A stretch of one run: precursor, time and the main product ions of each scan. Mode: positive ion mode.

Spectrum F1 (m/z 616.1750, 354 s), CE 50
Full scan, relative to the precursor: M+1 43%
616.176 | 100
557.162 | 69
498.149 | 62
497.141 | 40
483.125 | 12
482.119 | 7
496.135 | 3
468.102 | 3
481.112 | 3
467.095 | 3
557.051 | 2
469.110 | 2
471.125 | 2
543.149 | 2
470.114 | 1

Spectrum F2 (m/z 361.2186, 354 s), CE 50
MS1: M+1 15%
84.044 | 100
100.979 | 61
171.076 | 58
101.071 | 55
106.844 | 49

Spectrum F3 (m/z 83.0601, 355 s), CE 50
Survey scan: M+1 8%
42.034 | 100
83.060 | 16

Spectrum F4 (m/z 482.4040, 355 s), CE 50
89.060 | 100
93.447 | 61
69.136 | 61
163.659 | 58
332.435 | 57
71.000 | 56
84.974 | 53
61.831 | 52

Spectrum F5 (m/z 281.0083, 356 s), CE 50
51.019 | 100
93.566 | 91
127.784 | 89
138.235 | 84
63.847 | 83
72.741 | 82
231.534 | 79
128.801 | 78
57.208 | 76

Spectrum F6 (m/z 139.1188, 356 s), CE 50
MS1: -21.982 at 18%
139.123 | 100
92.110 | 93
121.040 | 15
47.053 | 10
74.086 | 9
111.091 | 9
99.887 | 8
77.008 | 7

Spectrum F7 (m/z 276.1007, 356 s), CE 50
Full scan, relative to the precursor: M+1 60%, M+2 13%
215.687 | 100
149.562 | 85
57.368 | 82
238.209 | 81
104.187 | 80
53.021 | 78
94.780 | 76
160.347 | 74
82.436 | 74

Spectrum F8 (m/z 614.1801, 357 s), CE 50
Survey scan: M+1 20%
496.150 | 100
555.166 | 80
495.146 | 67
614.181 | 65
132.062 | 27
462.078 | 20
463.712 | 19

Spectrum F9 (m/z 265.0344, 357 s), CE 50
122.071 | 100
144.047 | 27
81.045 | 20
96.030 | 6

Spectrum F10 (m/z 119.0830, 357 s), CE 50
60.076 | 100
59.073 | 70
59.068 | 48
58.065 | 33

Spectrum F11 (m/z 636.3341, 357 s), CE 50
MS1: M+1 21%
220.108 | 100
136.087 | 76
401.151 | 52
235.154 | 51
352.150 | 48
502.405 | 45
339.268 | 45

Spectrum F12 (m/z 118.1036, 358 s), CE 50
59.073 | 100
58.065 | 45

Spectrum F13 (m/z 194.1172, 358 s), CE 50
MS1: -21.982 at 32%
135.044 | 100
194.118 | 53
58.065 | 24
107.049 | 23

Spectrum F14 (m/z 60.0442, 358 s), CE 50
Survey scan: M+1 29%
60.044 | 100
43.018 | 38
42.034 | 2
40.489 | 1

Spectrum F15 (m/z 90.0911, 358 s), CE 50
44.049 | 100
72.081 | 27
90.091 | 26

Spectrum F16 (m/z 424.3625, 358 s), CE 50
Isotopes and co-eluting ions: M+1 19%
79.074 | 100
57.044 | 96
337.154 | 94
57.986 | 92

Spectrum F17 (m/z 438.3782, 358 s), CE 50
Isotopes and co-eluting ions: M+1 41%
57.431 | 100
358.039 | 99
99.395 | 96
55.121 | 94
102.541 | 92
115.106 | 89
85.343 | 87

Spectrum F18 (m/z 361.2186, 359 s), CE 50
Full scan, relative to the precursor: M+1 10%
84.045 | 100
166.842 | 41
320.002 | 41
181.226 | 41
129.066 | 40
216.196 | 40
256.903 | 38
358.223 | 36
83.926 | 36

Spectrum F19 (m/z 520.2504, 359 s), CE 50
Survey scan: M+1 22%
286.253 | 100
84.044 | 82
95.025 | 80

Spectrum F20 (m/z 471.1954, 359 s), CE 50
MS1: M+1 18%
85.386 | 100
460.115 | 91
57.770 | 90
403.489 | 89
57.441 | 83
208.015 | 81

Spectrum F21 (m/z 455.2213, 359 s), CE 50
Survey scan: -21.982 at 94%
140.068 | 100
74.097 | 29
443.512 | 28
157.995 | 24
210.207 | 24

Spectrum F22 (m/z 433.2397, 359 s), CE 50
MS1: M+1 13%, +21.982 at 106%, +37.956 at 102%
85.708 | 100
361.528 | 98
171.290 | 95
88.596 | 89
90.530 | 87

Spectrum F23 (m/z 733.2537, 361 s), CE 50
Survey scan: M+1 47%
616.175 | 100
557.163 | 77
498.150 | 47
497.142 | 24
483.126 | 11
170.178 | 6
444.383 | 5
105.958 | 5
242.139 | 5

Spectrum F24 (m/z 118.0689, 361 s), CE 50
59.073 | 100
58.065 | 44

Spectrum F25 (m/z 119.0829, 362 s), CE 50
60.076 | 100
59.073 | 75
59.068 | 47
58.065 | 36

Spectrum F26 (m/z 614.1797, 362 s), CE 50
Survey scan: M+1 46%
555.170 | 100
496.155 | 94
495.147 | 82
614.182 | 80
425.955 | 28

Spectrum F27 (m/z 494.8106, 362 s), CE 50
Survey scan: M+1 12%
296.899 | 100
325.644 | 83
150.962 | 82
300.595 | 80
101.556 | 77

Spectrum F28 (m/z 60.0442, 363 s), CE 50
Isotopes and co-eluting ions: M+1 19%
60.044 | 100
43.018 | 34
42.034 | 1

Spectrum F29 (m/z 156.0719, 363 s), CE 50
60.056 | 100
63.017 | 63
109.063 | 53
112.052 | 17
130.063 | 16
74.097 | 15
138.049 | 14
107.065 | 12
95.993 | 12

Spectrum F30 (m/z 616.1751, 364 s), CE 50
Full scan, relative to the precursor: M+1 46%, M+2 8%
616.176 | 100
498.150 | 74
557.163 | 70
497.142 | 42
483.125 | 13
482.116 | 7
468.104 | 6
496.135 | 4
557.273 | 2
484.132 | 2
557.052 | 2
471.124 | 2
543.148 | 2
498.220 | 2
481.102 | 1

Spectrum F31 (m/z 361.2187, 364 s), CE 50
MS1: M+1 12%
84.044 | 100
313.028 | 31
68.053 | 30
223.761 | 26

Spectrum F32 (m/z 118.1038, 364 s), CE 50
59.073 | 100
58.065 | 44

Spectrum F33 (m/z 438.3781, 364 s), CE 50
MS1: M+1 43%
89.060 | 100
70.496 | 76
73.729 | 53
179.408 | 53
85.284 | 51

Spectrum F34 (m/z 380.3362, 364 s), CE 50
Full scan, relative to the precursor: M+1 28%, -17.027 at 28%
138.908 | 100
119.497 | 87
218.244 | 84
293.420 | 79
130.518 | 78
58.115 | 72

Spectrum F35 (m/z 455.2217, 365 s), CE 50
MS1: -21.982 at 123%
140.069 | 100
387.398 | 47
158.093 | 42
142.154 | 42
282.810 | 41

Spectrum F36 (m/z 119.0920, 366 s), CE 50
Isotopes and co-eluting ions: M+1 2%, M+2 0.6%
119.090 | 100
60.076 | 12
59.073 | 9
59.068 | 5
58.065 | 4

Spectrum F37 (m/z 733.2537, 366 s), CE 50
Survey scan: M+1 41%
616.175 | 100
557.163 | 85
498.149 | 48
497.143 | 24
483.121 | 7
381.933 | 6
162.998 | 6

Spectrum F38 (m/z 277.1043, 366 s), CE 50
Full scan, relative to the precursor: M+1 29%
222.043 | 100
75.133 | 95
86.894 | 91
94.115 | 88
94.768 | 77

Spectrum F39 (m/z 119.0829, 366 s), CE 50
60.076 | 100
59.073 | 83
59.068 | 48
58.065 | 37

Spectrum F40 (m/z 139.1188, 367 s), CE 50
139.123 | 100
92.110 | 50
111.092 | 10
74.086 | 8
121.040 | 8
64.031 | 7
47.014 | 6
47.053 | 6
109.975 | 6

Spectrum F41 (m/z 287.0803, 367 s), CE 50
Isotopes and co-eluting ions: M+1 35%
177.068 | 100
56.936 | 47
97.005 | 44
140.554 | 42
52.648 | 40
51.554 | 37

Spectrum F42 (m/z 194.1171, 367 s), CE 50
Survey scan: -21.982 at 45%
135.044 | 100
194.118 | 64
58.065 | 41
107.049 | 30

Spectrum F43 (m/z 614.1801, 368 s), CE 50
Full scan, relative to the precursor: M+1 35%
614.178 | 100
555.171 | 73
496.155 | 71
495.147 | 65

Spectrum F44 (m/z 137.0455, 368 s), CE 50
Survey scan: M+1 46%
137.046 | 100
118.084 | 11
110.035 | 10
87.042 | 8

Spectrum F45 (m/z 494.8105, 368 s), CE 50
372.684 | 100
358.155 | 99
67.989 | 93
107.874 | 88

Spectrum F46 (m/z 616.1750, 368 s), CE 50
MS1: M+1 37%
616.175 | 100
557.162 | 63
498.150 | 62
497.141 | 39
483.126 | 12
482.118 | 8
496.132 | 4
468.102 | 4
467.093 | 3
481.110 | 2
471.123 | 2
557.049 | 2
557.276 | 1
484.132 | 1

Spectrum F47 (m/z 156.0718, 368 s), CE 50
60.057 | 100
63.017 | 55
109.063 | 52
138.049 | 30
107.066 | 12
156.072 | 9
91.040 | 8
77.027 | 7
78.067 | 6
74.096 | 5
130.063 | 5
76.032 | 3
47.034 | 3

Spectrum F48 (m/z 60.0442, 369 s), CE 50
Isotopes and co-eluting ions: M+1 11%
60.044 | 100
43.018 | 37
43.029 | 6
42.034 | 2

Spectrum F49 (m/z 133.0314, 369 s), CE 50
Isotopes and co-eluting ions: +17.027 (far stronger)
61.011 | 100
87.026 | 98
87.100 | 57
133.032 | 47
44.979 | 24
58.995 | 17
70.066 | 16
55.977 | 13
113.088 | 11

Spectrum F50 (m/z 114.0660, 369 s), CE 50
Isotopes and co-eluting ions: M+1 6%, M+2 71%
114.066 | 100
44.049 | 87

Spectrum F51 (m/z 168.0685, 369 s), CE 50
168.069 | 100
150.055 | 70
85.851 | 34

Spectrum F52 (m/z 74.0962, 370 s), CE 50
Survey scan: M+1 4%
59.765 | 100

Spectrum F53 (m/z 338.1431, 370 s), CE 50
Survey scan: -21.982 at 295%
338.146 | 100
185.496 | 79
277.984 | 75

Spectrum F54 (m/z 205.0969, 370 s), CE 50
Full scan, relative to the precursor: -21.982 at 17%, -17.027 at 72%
66.517 | 100

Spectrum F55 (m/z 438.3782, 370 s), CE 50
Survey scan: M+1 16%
244.016 | 100
89.060 | 96
71.899 | 83
176.072 | 74

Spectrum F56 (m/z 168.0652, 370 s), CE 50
168.069 | 100
150.055 | 63
58.065 | 30
60.020 | 27
112.134 | 26

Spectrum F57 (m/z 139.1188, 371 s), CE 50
92.110 | 100
111.093 | 17

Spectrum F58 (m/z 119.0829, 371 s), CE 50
60.076 | 100
59.073 | 65
59.069 | 42
58.065 | 39
94.900 | 6

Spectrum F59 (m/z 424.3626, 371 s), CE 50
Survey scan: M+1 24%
248.230 | 100
364.993 | 91
173.046 | 88
324.770 | 82
128.974 | 82

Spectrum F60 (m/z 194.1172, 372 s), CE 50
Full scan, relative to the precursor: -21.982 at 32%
135.044 | 100
194.118 | 72
58.065 | 32
107.049 | 17
138.823 | 10

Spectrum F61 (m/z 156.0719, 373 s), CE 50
60.056 | 100
63.017 | 56
109.063 | 54
138.048 | 31
107.065 | 17
91.040 | 11
156.072 | 9
77.027 | 7
78.067 | 6
89.042 | 4
111.092 | 3
89.055 | 3
105.939 | 2

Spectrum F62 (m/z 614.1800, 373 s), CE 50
614.171 | 100
555.166 | 96
496.152 | 96
495.145 | 41
400.391 | 20
216.818 | 20
139.041 | 18

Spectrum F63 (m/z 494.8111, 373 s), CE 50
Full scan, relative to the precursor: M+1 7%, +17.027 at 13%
258.927 | 100
73.076 | 99
127.962 | 94
220.204 | 85
197.817 | 83
369.050 | 81

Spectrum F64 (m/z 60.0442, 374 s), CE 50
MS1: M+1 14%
60.044 | 100
43.018 | 36
43.029 | 15
42.034 | 3

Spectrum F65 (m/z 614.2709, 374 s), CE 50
496.155 | 100
555.168 | 94
495.146 | 85
481.131 | 36
73.893 | 22
100.982 | 21
95.009 | 21
166.805 | 21
170.817 | 19
82.882 | 18

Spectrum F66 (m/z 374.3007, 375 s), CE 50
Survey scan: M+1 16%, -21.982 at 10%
98.944 | 100
220.775 | 100
253.283 | 97
257.880 | 91

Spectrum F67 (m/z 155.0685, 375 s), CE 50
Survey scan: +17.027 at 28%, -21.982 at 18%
59.053 | 100
60.057 | 91
63.017 | 90
137.046 | 46
69.895 | 44

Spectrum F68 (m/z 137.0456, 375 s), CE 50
137.046 | 100
122.127 | 11
119.035 | 10
126.983 | 10

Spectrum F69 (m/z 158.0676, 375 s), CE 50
60.057 | 100
65.013 | 94
54.932 | 52
111.059 | 49
50.931 | 47
62.086 | 41
72.081 | 40

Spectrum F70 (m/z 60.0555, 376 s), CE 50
60.055 | 100
43.018 | 40
43.029 | 17
42.034 | 2

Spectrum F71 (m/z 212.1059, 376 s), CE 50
58.065 | 100
67.076 | 79
168.069 | 78
147.908 | 67
90.113 | 60

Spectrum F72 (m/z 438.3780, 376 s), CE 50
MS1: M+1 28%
142.721 | 100
77.302 | 95
353.564 | 94
69.446 | 93
54.450 | 81
89.183 | 80
108.379 | 72

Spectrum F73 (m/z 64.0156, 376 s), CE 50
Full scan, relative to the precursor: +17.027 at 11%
50.342 | 100
44.074 | 92
59.994 | 85

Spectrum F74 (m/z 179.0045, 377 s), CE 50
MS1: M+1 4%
179.004 | 100
119.992 | 74
104.968 | 23
60.164 | 19
94.591 | 18
59.669 | 17
114.310 | 17
66.487 | 15
82.680 | 15
153.274 | 15

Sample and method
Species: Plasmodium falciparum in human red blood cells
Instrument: Thermo Orbitrap Exploris 240
Strain: PfD7-GFP
Time: 12 h
Material: red blood cells
Health: infected
Treatment: vehicle (DMSO)
Sample: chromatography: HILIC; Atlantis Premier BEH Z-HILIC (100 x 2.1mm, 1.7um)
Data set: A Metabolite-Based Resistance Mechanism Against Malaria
